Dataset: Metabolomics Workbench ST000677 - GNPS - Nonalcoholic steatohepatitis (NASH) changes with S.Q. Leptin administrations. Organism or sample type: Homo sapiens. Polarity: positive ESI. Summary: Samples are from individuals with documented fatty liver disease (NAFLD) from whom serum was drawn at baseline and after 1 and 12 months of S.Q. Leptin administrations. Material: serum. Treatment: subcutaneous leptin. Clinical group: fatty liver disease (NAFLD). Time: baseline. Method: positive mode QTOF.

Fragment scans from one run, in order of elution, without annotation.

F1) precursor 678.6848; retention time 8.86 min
strong (>30%): 678.681
medium (5-30%): 661.445 660.654 59.063
weak (<5%): 661.708 661.657 661.556 643.652 643.630 643.585 643.557 642.635 620.635 580.553 580.531 379.320 369.343 339.285 291.227 264.266 133.085

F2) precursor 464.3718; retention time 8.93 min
strong (>30%): 464.375 74.099
medium (5-30%): 447.105 429.090 341.040 88.115
weak (<5%): 447.139 429.071 327.025 279.156

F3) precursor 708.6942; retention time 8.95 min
strong (>30%): 708.692
medium (5-30%): 632.629 575.500 435.344 411.345 409.329 59.063
weak (<5%): 706.438 650.643 614.623 603.532 547.468 463.374 437.364 264.267

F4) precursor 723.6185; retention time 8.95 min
strong (>30%): 723.618 650.644 632.633
medium (5-30%): 706.496 663.463 663.436 614.634 607.401 580.371 551.316 495.257 264.266 74.098
weak (<5%): 664.472 607.373 602.625 496.279 282.285 88.112 59.063

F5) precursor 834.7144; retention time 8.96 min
strong (>30%): 834.707
medium (5-30%): 817.688 775.525 651.528 589.478 575.502 561.452 547.466 537.449 357.070 356.070 355.069 281.052 221.085 184.072
weak (<5%): 831.925 775.491 651.587 617.502 591.492 579.122 563.474 563.450 549.478 535.438 521.456 505.106 504.102 431.082 358.073 343.018 341.016 283.048 282.050 266.998 222.085

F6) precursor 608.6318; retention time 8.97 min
strong (>30%): 608.630
medium (5-30%): 590.616 340.358 268.298
weak (<5%): 591.591 286.309

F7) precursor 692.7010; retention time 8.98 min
strong (>30%): 692.699 414.266 413.263
medium (5-30%): 674.636 657.572 302.144 301.140
weak (<5%): 675.664 339.284 59.062

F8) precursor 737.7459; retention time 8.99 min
strong (>30%): 737.745
medium (5-30%): 650.645 632.632 88.113
weak (<5%): 720.517 702.583 614.625 264.268

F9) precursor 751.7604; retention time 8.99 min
strong (>30%): 751.765 710.379
medium (5-30%): 632.638 102.127 88.113
weak (<5%): 749.350 716.597 711.380 711.345 709.379 694.372 691.512 650.678 650.641 650.610 634.635 632.672 264.266 89.116 59.063

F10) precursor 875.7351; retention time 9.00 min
strong (>30%): 875.731 788.608
weak (<5%): 858.759 840.704 822.516 817.727 816.613 816.578 815.555 809.644 790.587 787.638 787.607 787.586 787.566 760.569 602.516 601.489 578.501 577.510 576.521 575.491 184.070 59.062

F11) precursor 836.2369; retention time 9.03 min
strong (>30%): 836.231
medium (5-30%): 357.067
weak (<5%): 819.215 777.601 776.634 776.597 776.568 653.607 652.592 576.504 564.473 562.447 539.458 538.460 537.453 519.438 506.092 505.101 432.084 431.073 430.085 417.026 359.069 358.068 356.071 355.064 341.018 283.050 282.048 281.052 266.997 223.076 222.081 221.081 208.030 184.074

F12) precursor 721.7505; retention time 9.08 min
strong (>30%): 721.748 397.273
medium (5-30%): 686.607 634.647 580.539 88.113 59.064
weak (<5%): 719.321 686.665 616.638 451.217 184.075

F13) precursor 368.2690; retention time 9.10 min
strong (>30%): 368.264 89.115 88.112
medium (5-30%): 323.314 90.119
weak (<5%): 351.334 351.237 323.304 302.134 102.094 101.066

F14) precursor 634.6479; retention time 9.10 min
strong (>30%): 634.645
medium (5-30%): 616.637 266.282
weak (<5%): 617.424 368.390 284.292 247.194

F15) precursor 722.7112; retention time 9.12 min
strong (>30%): 722.709
medium (5-30%): 59.063
weak (<5%): 720.417 720.308 705.608 705.503 705.471 704.702 704.662 687.622 687.589 664.637 646.651 589.521 575.501 561.490 561.475 547.464 505.415 477.388 463.371 451.381 449.360 437.355 435.338 425.360 423.347 409.329 369.350 264.274

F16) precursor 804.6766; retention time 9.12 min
strong (>30%): 804.683
medium (5-30%): 745.472 621.482 575.502 414.268 413.265 184.073
weak (<5%): 802.156 787.646 787.624 786.744 603.521 601.527 599.522 577.515 573.488 531.395 523.476 521.452 519.438 495.438 493.446 301.136 88.113

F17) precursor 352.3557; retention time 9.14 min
strong (>30%): 352.355 74.098
weak (<5%): 279.089 88.114 86.099

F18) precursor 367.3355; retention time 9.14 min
strong (>30%): 89.116 88.113
medium (5-30%): 367.334
weak (<5%): 322.310

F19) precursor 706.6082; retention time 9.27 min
strong (>30%): 706.606 671.572 369.351 367.333
medium (5-30%): 689.706 689.675 688.673 688.604 671.597 385.341 303.223 285.235 184.075 161.129
weak (<5%): 689.607 689.584 688.566 671.630 671.392 654.656 641.649 629.519 580.364 443.269 370.355 368.194 321.342 243.210 229.186 219.220 189.160 163.142 147.118

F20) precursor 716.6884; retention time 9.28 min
strong (>30%): 716.688
medium (5-30%): 59.064
weak (<5%): 714.418

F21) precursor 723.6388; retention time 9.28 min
strong (>30%): 723.635 663.450
medium (5-30%): 688.631 607.391 551.324 495.255 59.064
weak (<5%): 706.636 706.510 681.623 674.672 665.646 664.650 578.558 450.384 450.370 449.368 424.380 424.348 423.373 88.113

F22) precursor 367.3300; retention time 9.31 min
strong (>30%): 367.333 89.115 88.113
medium (5-30%): 322.308
weak (<5%): 280.093 241.195 159.118 147.119 145.100 133.102

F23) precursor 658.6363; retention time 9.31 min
strong (>30%): 640.626
medium (5-30%): 658.644 360.351

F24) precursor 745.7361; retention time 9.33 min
strong (>30%): 745.738 88.113
medium (5-30%): 727.653 680.613 641.615 606.571 604.521 601.541 601.507 337.272 184.072
weak (<5%): 741.592 727.702 727.618 727.588 687.572 493.347 465.393 465.371 89.116 88.078 88.073 59.063

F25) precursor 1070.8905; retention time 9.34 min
strong (>30%): 1070.890 680.619 413.264
medium (5-30%): 663.451
weak (<5%): 1010.547 792.647 680.513

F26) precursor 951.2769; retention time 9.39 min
strong (>30%): 951.281
weak (<5%): 948.527 948.262 933.508 929.011 893.703 891.629 891.445 866.490 835.560 808.576 793.621 681.621 59.063

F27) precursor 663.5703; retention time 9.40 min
strong (>30%): 663.564
medium (5-30%): 607.389 551.327 495.266 369.351 295.226
weak (<5%): 661.441 646.645 645.672 439.200 383.140 277.217

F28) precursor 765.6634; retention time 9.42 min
strong (>30%): 765.667
medium (5-30%): 580.538 578.509 577.508 102.128
weak (<5%): 763.251 748.622 730.637 730.601 705.465 703.605 680.652 680.614 624.511 606.540 605.536 604.528 579.539 576.507 575.494 551.498 549.481 548.469 493.405 492.401 491.403 490.389 470.411 469.410 468.409 467.399 466.395 465.386 464.378 413.262 59.063

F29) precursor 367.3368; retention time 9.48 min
strong (>30%): 367.333 89.116 88.113
medium (5-30%): 145.101
weak (<5%): 322.309 241.193 173.134 159.116 147.117 133.101

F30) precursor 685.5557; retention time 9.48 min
strong (>30%): 650.598 370.361 369.350 317.209
medium (5-30%): 683.361 650.632 468.405 440.375 430.078 429.100 384.308 368.336 355.062 341.023

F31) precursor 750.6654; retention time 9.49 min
strong (>30%): 750.658
medium (5-30%): 549.487 477.391 453.387 451.377 88.112
weak (<5%): 733.624 732.713 715.629 715.589 603.515 591.544 591.519 589.495 577.528 575.496 563.501 561.506 561.472 547.474 535.467 522.523 521.462 519.453 507.463 507.443 505.422 494.480 493.419 491.409 479.408 467.414 465.408 463.375 339.282 313.271

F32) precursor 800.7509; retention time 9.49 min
strong (>30%): 800.742 782.734
medium (5-30%): 718.601 599.498 502.490 264.269 184.073
weak (<5%): 783.643 571.489 561.485 549.489 541.410 535.462 527.353 520.505 518.484 503.411 501.378 392.285 280.263 236.238

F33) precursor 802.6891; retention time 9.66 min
strong (>30%): 802.688 784.749
medium (5-30%): 601.513 505.423 502.500 264.268
weak (<5%): 800.123 785.680 785.650 575.502 573.484 563.496 561.486 557.464 547.492 547.464 545.453 540.536 531.446 528.516 522.513 520.500 507.443 503.407 481.423 184.072

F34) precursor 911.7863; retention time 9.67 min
strong (>30%): 894.715 602.517 601.515 600.503 599.499
medium (5-30%): 876.708 626.520 625.520 624.499 623.502 614.486 613.480 612.471 604.539 603.533 597.486 590.478 589.479 576.504 575.502
weak (<5%): 908.892 850.738 832.532 795.643 638.492 637.479 612.449 598.502 598.482 340.296 339.289 337.274

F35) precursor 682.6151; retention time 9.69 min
strong (>30%): 682.614 369.349
medium (5-30%): 665.584 665.461 297.243
weak (<5%): 647.625 609.403 553.340

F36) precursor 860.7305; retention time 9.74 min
strong (>30%): 860.728 549.485
medium (5-30%): 843.699 587.462 577.516 575.499 551.501
weak (<5%): 825.688 603.537 601.511 589.483 573.486 313.272

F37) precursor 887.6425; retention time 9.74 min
strong (>30%): 870.724 576.504 575.501
medium (5-30%): 602.518 601.515 600.503
weak (<5%): 852.709 614.482 604.534 599.500 590.485 588.465 574.490

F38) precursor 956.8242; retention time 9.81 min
strong (>30%): 956.820
medium (5-30%): 874.697 88.113
weak (<5%): 898.688 873.696 871.677

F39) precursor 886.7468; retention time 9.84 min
strong (>30%): 886.742 577.515 575.501
medium (5-30%): 869.713 599.498
weak (<5%): 851.708 627.528 613.480 603.534 601.519 589.477 587.467 573.483 551.497 339.287 313.274 88.113

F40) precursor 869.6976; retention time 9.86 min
strong (>30%): 852.712 598.489 597.485 574.489 573.486 572.473 571.470
medium (5-30%): 866.957 834.703 602.516 600.505 599.500 596.474 595.469 576.504 575.500 570.455 569.454 548.474 547.470 337.272 261.221
weak (<5%): 851.710 624.502 601.518 338.274 312.261 311.257 263.237 262.224 259.206 243.211
